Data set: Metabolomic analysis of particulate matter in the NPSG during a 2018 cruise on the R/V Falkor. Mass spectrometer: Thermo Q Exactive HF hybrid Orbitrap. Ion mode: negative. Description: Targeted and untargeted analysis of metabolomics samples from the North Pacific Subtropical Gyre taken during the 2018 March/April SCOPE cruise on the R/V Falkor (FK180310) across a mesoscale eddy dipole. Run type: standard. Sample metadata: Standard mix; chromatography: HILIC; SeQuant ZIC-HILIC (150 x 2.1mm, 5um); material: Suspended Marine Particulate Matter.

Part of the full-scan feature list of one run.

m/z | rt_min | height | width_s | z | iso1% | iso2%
90.009 | 14.15 | 5.0e5 | 5 | - | - | -
86.024 | 14.15 | 4.8e5 | 6 | - | - | -
93.008 | 14.15 | 4.8e5 | 5 | - | - | -
138.066 | 14.15 | 4.3e5 | 5 | - | - | -
162.067 | 14.15 | 3.8e5 | 31 | - | - | -
98.024 | 14.15 | 3.6e5 | 11 | - | - | -
121.040 | 14.15 | 3.5e5 | 11 | - | - | -
172.062 | 14.15 | 3.4e5 | 6 | - | - | -
125.035 | 14.15 | 3.3e5 | 14 | - | - | -
161.046 | 14.15 | 3.1e5 | 4 | - | - | -
116.024 | 14.15 | 3.1e5 | 5 | - | - | -
97.040 | 14.15 | 2.8e5 | 4 | - | - | -
94.003 | 14.15 | 2.8e5 | 7 | - | - | -
137.035 | 14.15 | 2.7e5 | 5 | - | - | -
149.046 | 14.15 | 2.7e5 | 5 | - | - | -
144.056 | 14.15 | 2.7e5 | 18 | - | - | -
160.051 | 14.15 | 2.4e5 | 25 | - | - | -
99.019 | 14.15 | 2.4e5 | 13 | - | - | -
201.078 | 14.15 | 1.8e5 | 30 | - | - | -
227.272 | 14.15 | 1.7e5 | 13 | - | - | -
76.969 | 14.15 | 1.5e5 | 18 | - | - | -
436.798 | 14.19 | 1.6e5 | 12 | - | - | -
259.023 | 14.21 | 1.7e5 | 38 | - | - | -
325.849 | 14.23 | 2.1e5 | 9 | - | - | -
99.044 | 14.23 | 1.1e5 | 7 | - | - | -
171.138 | 14.24 | 1.5e5 | 38 | - | - | -
129.091 | 14.24 | 1.3e5 | 86 | - | - | -
171.067 | 14.26 | 6.8e5 | 13 | - | - | -
123.055 | 14.26 | 5.7e5 | 10 | - | - | -
177.077 | 14.26 | 4.1e5 | 18 | - | - | -
173.046 | 14.26 | 2.4e5 | 13 | - | - | -
154.965 | 14.26 | 2.2e5 | 8 | - | - | -
135.055 | 14.26 | 2.2e5 | 15 | - | - | -
61.009 | 14.26 | 1.5e5 | 9 | - | - | -
337.834 | 14.26 | 1.4e5 | 5 | - | - | -
156.056 | 14.26 | 1.4e5 | 14 | - | - | -
142.040 | 14.27 | 1.5e5 | 15 | - | - | -
326.847 | 14.27 | 1.1e5 | 6 | - | - | -
60.947 | 14.29 | 2.6e5 | 21 | - | - | -
149.994 | 14.29 | 1.7e5 | 14 | - | - | -
149.008 | 14.29 | 1.4e5 | 39 | - | - | -
88.987 | 14.30 | 4.1e5 | 29 | - | - | -
61.036 | 14.30 | 2.5e5 | 19 | - | - | -
157.015 | 14.30 | 1.6e5 | 15 | - | - | -
127.039 | 14.30 | 1.5e5 | 10 | - | - | -
110.035 | 14.32 | 5.9e5 | 6 | - | - | -
60.967 | 14.32 | 5.8e5 | 18 | - | - | -
178.062 | 14.32 | 1.8e5 | 14 | - | - | -
74.024 | 14.32 | 1.8e5 | 63 | - | - | -
114.019 | 14.32 | 1.7e5 | 8 | - | - | -
108.056 | 14.32 | 1.6e5 | 18 | - | - | -
191.093 | 14.32 | 1.2e5 | 18 | - | - | -
61.009 | 14.33 | 1.7e5 | 13 | - | - | -
346.872 | 14.33 | 1.1e5 | 13 | - | - | -
128.967 | 14.35 | 2.9e5 | 14 | - | - | -
60.979 | 14.35 | 1.4e5 | 12 | - | - | -
123.019 | 14.35 | 1.2e5 | 14 | - | - | -
130.040 | 14.37 | 7.5e5 | 4 | - | - | -
118.040 | 14.37 | 7.4e5 | 4 | - | - | -
131.035 | 14.37 | 7.3e5 | 9 | - | - | -
133.051 | 14.37 | 5.8e5 | 4 | - | - | -
186.078 | 14.37 | 4.5e5 | 13 | - | - | -
147.067 | 14.37 | 4.0e5 | 18 | - | - | -
133.040 | 14.37 | 3.0e5 | 12 | - | - | -
89.013 | 14.37 | 2.1e5 | 17 | - | - | -
116.024 | 14.37 | 2.0e5 | 22 | - | - | -
210.078 | 14.37 | 2.0e5 | 4 | - | - | -
119.060 | 14.37 | 1.8e5 | 11 | - | - | -
120.019 | 14.37 | 1.7e5 | 14 | - | - | -
185.082 | 14.37 | 1.7e5 | 23 | - | - | -
150.030 | 14.37 | 1.5e5 | 41 | - | - | -
196.062 | 14.37 | 1.3e5 | 8 | - | - | -
78.918 | 14.37 | 1.1e5 | 9 | - | - | -
194.930 | 14.38 | 3.1e5 | 10 | - | - | -
161.082 | 14.38 | 1.5e5 | 22 | - | - | -
252.921 | 14.40 | 1.7e5 | 12 | - | - | -
96.056 | 14.41 | 1.5e5 | 20 | - | - | -
125.899 | 14.41 | 1.1e5 | 49 | - | - | -
191.057 | 14.41 | 1.1e5 | 12 | - | - | -
111.008 | 14.43 | 4.8e5 | 18 | - | - | -
61.003 | 14.43 | 3.0e5 | 12 | - | - | -
150.959 | 14.43 | 1.1e5 | 5 | - | - | -
227.279 | 14.44 | 1.3e5 | 14 | - | - | -
121.051 | 14.46 | 7.7e5 | 8 | - | - | -
157.051 | 14.46 | 6.6e5 | 16 | - | - | -
159.067 | 14.46 | 5.0e5 | 13 | - | - | -
189.078 | 14.46 | 3.9e5 | 12 | - | - | -
175.062 | 14.46 | 3.9e5 | 12 | - | - | -
187.062 | 14.46 | 3.4e5 | 8 | - | - | -
146.071 | 14.46 | 2.6e5 | 27 | - | - | -
202.073 | 14.46 | 2.4e5 | 9 | - | - | -
198.078 | 14.46 | 2.3e5 | 8 | - | - | -
228.089 | 14.46 | 2.3e5 | 9 | - | - | -
166.062 | 14.47 | 1.4e5 | 14 | - | - | -
140.046 | 14.47 | 1.3e5 | 8 | - | - | -
268.899 | 14.47 | 1.1e5 | 6 | - | - | -
60.974 | 14.49 | 1.7e5 | 28 | - | - | -
61.009 | 14.52 | 1.8e5 | 11 | - | - | -
259.119 | 14.52 | 1.1e5 | 23 | - | - | -
130.022 | 14.54 | 1.1e5 | 20 | - | - | -
61.998 | 14.55 | 1.5e5 | 7 | - | - | -
156.000 | 14.57 | 2.3e5 | 35 | - | - | -
78.958 | 14.58 | 1.1e5 | 22 | - | - | -
135.970 | 14.63 | 1.6e5 | 42 | - | - | -
61.010 | 14.64 | 1.6e5 | 18 | - | - | -
99.044 | 14.64 | 1.2e5 | 27 | - | - | -
166.054 | 14.69 | 1.3e5 | 30 | - | - | -
105.959 | 14.69 | 1.0e5 | 27 | - | - | -
60.870 | 14.71 | 5.2e5 | 9 | - | - | -
159.893 | 14.71 | 1.1e5 | 16 | - | - | -
234.872 | 14.74 | 1.7e5 | 27 | - | - | -
238.870 | 14.75 | 1.7e5 | 36 | - | - | -
162.893 | 14.75 | 1.6e5 | 34 | - | - | -
214.080 | 14.75 | 1.4e5 | 65 | - | - | -
96.008 | 14.75 | 1.3e5 | 16 | - | - | -
219.088 | 14.75 | 1.2e5 | 12 | - | - | -
61.027 | 14.77 | 2.2e5 | 16 | - | - | -
185.082 | 14.77 | 1.8e5 | 13 | - | - | -
69.008 | 14.77 | 1.6e5 | 6 | - | - | -
61.017 | 14.78 | 6.4e5 | 5 | - | - | -
60.967 | 14.78 | 3.8e5 | 5 | - | - | -
216.089 | 14.80 | 2.3e5 | 30 | - | - | -
116.024 | 14.80 | 2.2e5 | 14 | - | - | -
188.057 | 14.80 | 1.5e5 | 9 | - | - | -
183.067 | 14.80 | 1.5e5 | 12 | - | - | -
123.019 | 14.80 | 1.4e5 | 18 | - | - | -
184.062 | 14.80 | 1.4e5 | 6 | - | - | -
119.060 | 14.80 | 1.3e5 | 12 | - | - | -
215.093 | 14.80 | 1.2e5 | 28 | - | - | -
94.963 | 14.80 | 1.0e5 | 5 | - | - | -
191.093 | 14.80 | 1.0e5 | 13 | - | - | -
116.927 | 14.83 | 3.3e5 | 35 | - | - | -
146.035 | 14.83 | 2.2e5 | 18 | - | - | -
146.071 | 14.83 | 1.9e5 | 12 | - | - | -
191.057 | 14.83 | 1.5e5 | 27 | - | - | -
60.979 | 14.83 | 1.5e5 | 27 | - | - | -
164.082 | 14.83 | 1.1e5 | 12 | - | - | -
65.013 | 14.84 | 7.8e5 | 14 | - | - | -
131.035 | 14.84 | 7.0e5 | 10 | - | - | -
136.051 | 14.84 | 7.0e5 | 10 | - | - | -
66.009 | 14.84 | 6.4e5 | 4 | - | - | -
122.035 | 14.84 | 5.7e5 | 11 | - | - | -
108.019 | 14.84 | 3.5e5 | 13 | - | - | -
121.040 | 14.84 | 3.0e5 | 21 | - | - | -
124.051 | 14.84 | 3.0e5 | 14 | - | - | -
93.008 | 14.84 | 2.9e5 | 8 | - | - | -
94.004 | 14.84 | 2.7e5 | 12 | - | - | -
138.030 | 14.84 | 1.7e5 | 12 | - | - | -
110.043 | 14.84 | 1.7e5 | 14 | - | - | -
89.013 | 14.84 | 1.6e5 | 7 | - | - | -
61.009 | 14.84 | 1.6e5 | 19 | - | - | -
227.277 | 14.84 | 1.6e5 | 13 | - | - | -
143.070 | 14.84 | 1.2e5 | 22 | - | - | -
165.077 | 14.84 | 1.1e5 | 7 | - | - | -
149.994 | 14.86 | 1.4e5 | 30 | - | - | -
76.969 | 14.87 | 1.7e5 | 88 | - | - | -
277.130 | 14.87 | 1.4e5 | 86 | - | - | -
150.959 | 14.89 | 1.0e5 | 7 | - | - | -
191.019 | 14.90 | 6.1e5 | 20 | - | - | -
61.017 | 14.92 | 5.8e5 | 7 | - | - | -
60.870 | 14.93 | 5.7e5 | 10 | - | - | -
256.947 | 14.93 | 1.4e5 | 21 | - | - | -
89.023 | 14.93 | 1.0e5 | 12 | - | - | -
174.940 | 14.95 | 1.5e5 | 98 | - | - | -
237.871 | 14.96 | 2.0e5 | 34 | - | - | -
157.015 | 14.96 | 1.5e5 | 43 | - | - | -
236.870 | 14.98 | 1.1e5 | 28 | - | - | -
82.029 | 15.00 | 7.9e5 | 5 | - | - | -
107.024 | 15.00 | 4.8e5 | 6 | - | - | -
95.024 | 15.00 | 4.8e5 | 5 | - | - | -
65.997 | 15.00 | 4.6e5 | 5 | - | - | -
86.024 | 15.00 | 3.8e5 | 19 | - | - | -
111.055 | 15.00 | 3.7e5 | 4 | - | - | -
125.034 | 15.00 | 2.7e5 | 6 | - | - | -
60.957 | 15.00 | 2.5e5 | 34 | - | - | -
108.039 | 15.00 | 1.9e5 | 5 | - | - | -
113.035 | 15.00 | 1.6e5 | 23 | - | - | -
94.029 | 15.00 | 1.6e5 | 10 | - | - | -
92.032 | 15.00 | 1.1e5 | 9 | - | - | -
240.871 | 15.03 | 2.3e5 | 38 | - | - | -
60.975 | 15.03 | 1.4e5 | 9 | - | - | -
242.873 | 15.03 | 1.3e5 | 16 | - | - | -
60.947 | 15.04 | 2.2e5 | 8 | - | - | -
254.698 | 15.04 | 1.7e5 | 17 | - | - | -
156.894 | 15.04 | 1.3e5 | 12 | - | - | -
203.093 | 15.06 | 1.7e5 | 32 | - | - | -
110.043 | 15.06 | 1.4e5 | 6 | - | - | -
178.062 | 15.06 | 1.3e5 | 6 | - | - | -
61.009 | 15.07 | 1.7e5 | 22 | - | - | -
60.974 | 15.07 | 1.5e5 | 23 | - | - | -
210.078 | 15.07 | 1.5e5 | 10 | - | - | -
311.897 | 15.07 | 1.0e5 | 13 | - | - | -
120.019 | 15.07 | 1.0e5 | 6 | - | - | -
160.892 | 15.10 | 1.3e5 | 22 | - | - | -
143.070 | 15.10 | 1.1e5 | 16 | - | - | -
233.191 | 15.10 | 1.0e5 | 21 | - | - | -
186.933 | 15.10 | 1.0e5 | 8 | - | - | -
259.119 | 15.12 | 1.1e5 | 19 | - | - | -
105.935 | 15.13 | 1.4e5 | 38 | - | - | -
156.942 | 15.13 | 1.0e5 | 31 | - | - | -
61.027 | 15.15 | 2.5e5 | 22 | - | - | -
146.024 | 15.15 | 1.6e5 | 45 | - | - | -
94.963 | 15.16 | 1.3e5 | 8 | - | - | -
127.039 | 15.16 | 1.1e5 | 15 | - | - | -
202.073 | 15.18 | 2.5e5 | 6 | - | - | -
161.046 | 15.18 | 2.2e5 | 7 | - | - | -
166.062 | 15.18 | 1.9e5 | 10 | - | - | -
138.030 | 15.18 | 1.7e5 | 9 | - | - | -
60.978 | 15.19 | 1.0e5 | 6 | - | - | -
133.059 | 15.21 | 1.4e5 | 15 | - | - | -
166.054 | 15.22 | 1.2e5 | 6 | - | - | -
136.939 | 15.24 | 3.3e5 | 6 | - | - | -
61.001 | 15.25 | 7.6e5 | 10 | - | - | -
60.870 | 15.25 | 4.0e5 | 12 | - | - | -
131.082 | 15.25 | 1.7e5 | 22 | - | - | -
60.016 | 15.27 | 1.1e5 | 10 | - | - | -
84.008 | 15.29 | 1.2e5 | 16 | - | - | -
171.138 | 15.29 | 1.1e5 | 22 | - | - | -
110.043 | 15.29 | 1.1e5 | 10 | - | - | -
92.024 | 15.30 | 6.6e5 | 5 | - | - | -
131.035 | 15.30 | 6.6e5 | 5 | - | - | -
136.051 | 15.30 | 6.4e5 | 5 | - | - | -
118.040 | 15.30 | 5.8e5 | 6 | - | - | -
120.056 | 15.30 | 5.7e5 | 5 | - | - | -
163.062 | 15.30 | 5.6e5 | 6 | - | - | -
171.067 | 15.30 | 5.0e5 | 5 | - | - | -
157.051 | 15.30 | 4.9e5 | 6 | - | - | -
122.035 | 15.30 | 4.8e5 | 5 | - | - | -
130.040 | 15.30 | 4.8e5 | 6 | - | - | -
150.066 | 15.30 | 4.8e5 | 5 | - | - | -
175.062 | 15.30 | 4.5e5 | 4 | - | - | -
159.067 | 15.30 | 4.2e5 | 11 | - | - | -
95.024 | 15.30 | 3.9e5 | 8 | - | - | -
189.078 | 15.30 | 3.6e5 | 5 | - | - | -
147.067 | 15.30 | 3.3e5 | 6 | - | - | -
121.040 | 15.30 | 3.0e5 | 6 | - | - | -
187.062 | 15.30 | 2.4e5 | 16 | - | - | -
97.040 | 15.30 | 2.1e5 | 4 | - | - | -
152.046 | 15.30 | 2.1e5 | 3 | - | - | -
137.035 | 15.30 | 1.9e5 | 13 | - | - | -
96.056 | 15.30 | 1.7e5 | 32 | - | - | -
108.056 | 15.30 | 1.4e5 | 9 | - | - | -
165.077 | 15.30 | 1.4e5 | 5 | - | - | -
96.008 | 15.30 | 1.3e5 | 19 | - | - | -
191.093 | 15.30 | 1.2e5 | 6 | - | - | -
186.078 | 15.32 | 3.6e5 | 11 | - | - | -
93.008 | 15.32 | 3.4e5 | 6 | - | - | -
89.013 | 15.32 | 1.7e5 | 16 | - | - | -
191.057 | 15.32 | 1.2e5 | 8 | - | - | -
259.119 | 15.32 | 1.2e5 | 6 | - | - | -
177.041 | 15.32 | 1.0e5 | 6 | - | - | -
161.092 | 15.33 | 2.2e5 | 21 | - | - | -
230.967 | 15.33 | 1.0e5 | 7 | - | - | -
61.017 | 15.35 | 3.7e5 | 8 | - | - | -
61.010 | 15.36 | 2.0e5 | 18 | - | - | -
227.274 | 15.36 | 2.0e5 | 71 | - | - | -
61.004 | 15.36 | 1.6e5 | 18 | - | - | -
213.073 | 15.36 | 1.4e5 | 16 | - | - | -
143.071 | 15.36 | 1.3e5 | 6 | - | - | -
311.897 | 15.38 | 1.0e5 | 17 | - | - | -
60.979 | 15.39 | 1.6e5 | 8 | - | - | -
61.027 | 15.41 | 2.2e5 | 18 | - | - | -
105.935 | 15.41 | 1.2e5 | 13 | - | - | -
65.013 | 15.42 | 7.6e5 | 6 | - | - | -
68.013 | 15.42 | 7.1e5 | 5 | - | - | -
134.981 | 15.42 | 6.1e5 | 68 | - | - | -
66.009 | 15.42 | 3.9e5 | 5 | - | - | -
99.019 | 15.42 | 2.7e5 | 12 | - | - | -
97.040 | 15.42 | 2.4e5 | 5 | - | - | -
60.947 | 15.42 | 2.3e5 | 17 | - | - | -
61.036 | 15.42 | 2.2e5 | 19 | - | - | -
137.035 | 15.42 | 1.9e5 | 4 | - | - | -
166.061 | 15.42 | 1.3e5 | 5 | - | - | -
150.030 | 15.42 | 1.0e5 | 7 | - | - | -
105.959 | 15.42 | 1.0e5 | 41 | - | - | -
60.967 | 15.44 | 2.9e5 | 7 | - | - | -
141.001 | 15.44 | 1.2e5 | 12 | - | - | -
60.870 | 15.47 | 6.2e5 | 15 | - | - | -
61.001 | 15.47 | 5.9e5 | 6 | - | - | -
60.974 | 15.48 | 2.1e5 | 32 | - | - | -
61.009 | 15.50 | 1.8e5 | 27 | - | - | -
149.994 | 15.50 | 1.3e5 | 87 | - | - | -
89.013 | 15.59 | 1.6e5 | 15 | - | - | -
138.030 | 15.59 | 1.3e5 | 16 | - | - | -
134.071 | 15.59 | 1.2e5 | 27 | - | - | -
114.019 | 15.62 | 1.8e5 | 7 | - | - | -
60.974 | 15.62 | 1.5e5 | 29 | - | - | -
158.007 | 15.62 | 1.1e5 | 8 | - | - | -
61.027 | 15.64 | 2.4e5 | 13 | - | - | -
60.947 | 15.65 | 2.0e5 | 7 | - | - | -
148.051 | 15.67 | 7.2e5 | 29 | - | - | -
134.035 | 15.67 | 6.5e5 | 14 | - | - | -
162.066 | 15.67 | 3.4e5 | 11 | - | - | -
189.078 | 15.67 | 2.9e5 | 23 | - | - | -
161.046 | 15.67 | 2.5e5 | 16 | - | - | -
215.093 | 15.67 | 1.4e5 | 27 | - | - | -
133.059 | 15.67 | 1.2e5 | 12 | - | - | -
131.035 | 15.68 | 6.3e5 | 6 | - | - | -
121.051 | 15.68 | 5.9e5 | 27 | - | - | -
187.062 | 15.68 | 3.0e5 | 16 | - | - | -
144.056 | 15.68 | 2.3e5 | 10 | - | - | -
158.035 | 15.68 | 1.0e5 | 6 | - | - | -
90.009 | 15.70 | 3.0e5 | 6 | - | - | -
227.273 | 15.70 | 1.9e5 | 48 | - | - | -
138.019 | 15.70 | 1.1e5 | 10 | - | - | -
118.040 | 15.71 | 6.8e5 | 6 | - | - | -
61.017 | 15.71 | 6.3e5 | 4 | - | - | -
163.062 | 15.71 | 5.7e5 | 7 | - | - | -
105.045 | 15.71 | 5.6e5 | 10 | - | - | -
122.035 | 15.71 | 5.0e5 | 7 | - | - | -
157.051 | 15.71 | 4.0e5 | 22 | - | - | -
60.967 | 15.71 | 3.7e5 | 13 | - | - | -
119.024 | 15.71 | 1.9e5 | 18 | - | - | -
202.073 | 15.71 | 1.8e5 | 16 | - | - | -
178.062 | 15.71 | 1.7e5 | 25 | - | - | -
228.089 | 15.71 | 1.6e5 | 4 | - | - | -
174.067 | 15.71 | 1.6e5 | 7 | - | - | -
135.055 | 15.71 | 1.5e5 | 27 | - | - | -
165.077 | 15.71 | 1.2e5 | 8 | - | - | -
176.046 | 15.71 | 1.1e5 | 7 | - | - | -
159.067 | 15.73 | 4.0e5 | 12 | - | - | -
149.046 | 15.73 | 2.5e5 | 22 | - | - | -
152.046 | 15.73 | 1.7e5 | 16 | - | - | -
108.056 | 15.73 | 1.5e5 | 23 | - | - | -
150.030 | 15.73 | 1.3e5 | 26 | - | - | -
80.916 | 15.73 | 1.0e5 | 14 | - | - | -
193.073 | 15.74 | 1.0e5 | 11 | - | - | -
110.043 | 15.77 | 1.2e5 | 9 | - | - | -
61.002 | 15.79 | 6.0e5 | 6 | - | - | -
99.044 | 15.79 | 1.2e5 | 21 | - | - | -
311.897 | 15.79 | 1.1e5 | 7 | - | - | -
92.049 | 15.79 | 1.0e5 | 14 | - | - | -
69.008 | 15.82 | 1.6e5 | 8 | - | - | -
139.050 | 15.82 | 1.2e5 | 16 | - | - | -
263.912 | 15.83 | 1.1e5 | 8 | - | - | -
60.869 | 15.85 | 4.5e5 | 14 | - | - | -
94.029 | 15.85 | 1.1e5 | 38 | - | - | -
158.007 | 15.85 | 1.0e5 | 12 | - | - | -
147.067 | 15.88 | 3.3e5 | 29 | - | - | -
160.051 | 15.88 | 2.4e5 | 13 | - | - | -
184.062 | 15.88 | 1.8e5 | 9 | - | - | -
277.130 | 15.88 | 1.3e5 | 58 | - | - | -
105.935 | 15.88 | 1.3e5 | 25 | - | - | -
133.059 | 15.88 | 1.2e5 | 9 | - | - | -
61.017 | 15.90 | 3.7e5 | 6 | - | - | -
166.061 | 15.91 | 1.7e5 | 11 | - | - | -
92.024 | 15.93 | 7.8e5 | 6 | - | - | -
136.051 | 15.93 | 6.5e5 | 30 | - | - | -
66.009 | 15.93 | 6.5e5 | 14 | - | - | -
110.035 | 15.93 | 5.2e5 | 4 | - | - | -
108.019 | 15.93 | 3.8e5 | 8 | - | - | -
125.035 | 15.93 | 3.4e5 | 4 | - | - | -
111.019 | 15.93 | 3.2e5 | 5 | - | - | -
93.008 | 15.93 | 2.7e5 | 18 | - | - | -
99.019 | 15.93 | 2.7e5 | 11 | - | - | -
114.019 | 15.93 | 2.0e5 | 12 | - | - | -
75.008 | 15.93 | 2.0e5 | 55 | - | - | -
173.082 | 15.93 | 2.0e5 | 23 | - | - | -
152.046 | 15.93 | 1.9e5 | 6 | - | - | -
216.089 | 15.93 | 1.8e5 | 29 | - | - | -
140.046 | 15.93 | 1.5e5 | 8 | - | - | -
164.046 | 15.93 | 1.5e5 | 11 | - | - | -
94.004 | 15.93 | 1.5e5 | 6 | - | - | -
74.024 | 15.93 | 1.4e5 | 7 | - | - | -
210.078 | 15.93 | 1.2e5 | 19 | - | - | -
183.067 | 15.93 | 1.2e5 | 11 | - | - | -
123.019 | 15.93 | 1.2e5 | 10 | - | - | -
61.002 | 15.99 | 6.6e5 | 5 | - | - | -
84.008 | 15.99 | 1.2e5 | 24 | - | - | -
76.969 | 16.00 | 1.2e5 | 18 | - | - | -
61.010 | 16.02 | 1.4e5 | 16 | - | - | -
259.119 | 16.02 | 1.0e5 | 5 | - | - | -
105.935 | 16.03 | 1.4e5 | 28 | - | - | -
166.054 | 16.06 | 1.3e5 | 16 | - | - | -
60.870 | 16.11 | 6.2e5 | 21 | - | - | -
61.002 | 16.12 | 5.7e5 | 5 | - | - | -
173.082 | 16.12 | 1.3e5 | 5 | - | - | -
220.945 | 16.12 | 1.2e5 | 21 | - | - | -
121.051 | 16.14 | 5.6e5 | 6 | - | - | -
118.040 | 16.14 | 4.9e5 | 6 | - | - | -
171.067 | 16.14 | 4.6e5 | 5 | - | - | -
124.051 | 16.14 | 2.9e5 | 5 | - | - | -
85.028 | 16.14 | 1.6e5 | 22 | - | - | -
146.024 | 16.14 | 1.3e5 | 49 | - | - | -
210.078 | 16.14 | 1.2e5 | 5 | - | - | -
214.080 | 16.15 | 1.9e5 | 52 | - | - | -
171.138 | 16.15 | 1.1e5 | 37 | - | - | -
127.039 | 16.17 | 1.2e5 | 65 | - | - | -
227.276 | 16.19 | 1.9e5 | 63 | - | - | -
60.947 | 16.20 | 2.1e5 | 26 | - | - | -
117.928 | 16.20 | 1.2e5 | 16 | - | - | -
210.059 | 16.22 | 1.9e5 | 29 | - | - | -
69.008 | 16.22 | 1.9e5 | 7 | - | - | -
140.046 | 16.22 | 1.3e5 | 7 | - | - | -
74.024 | 16.22 | 1.3e5 | 8 | - | - | -
135.982 | 16.22 | 1.1e5 | 12 | - | - | -
100.039 | 16.22 | 1.1e5 | 8 | - | - | -
209.009 | 16.23 | 1.7e5 | 10 | - | - | -
66.009 | 16.25 | 8.0e5 | 5 | - | - | -
93.008 | 16.25 | 3.5e5 | 6 | - | - | -
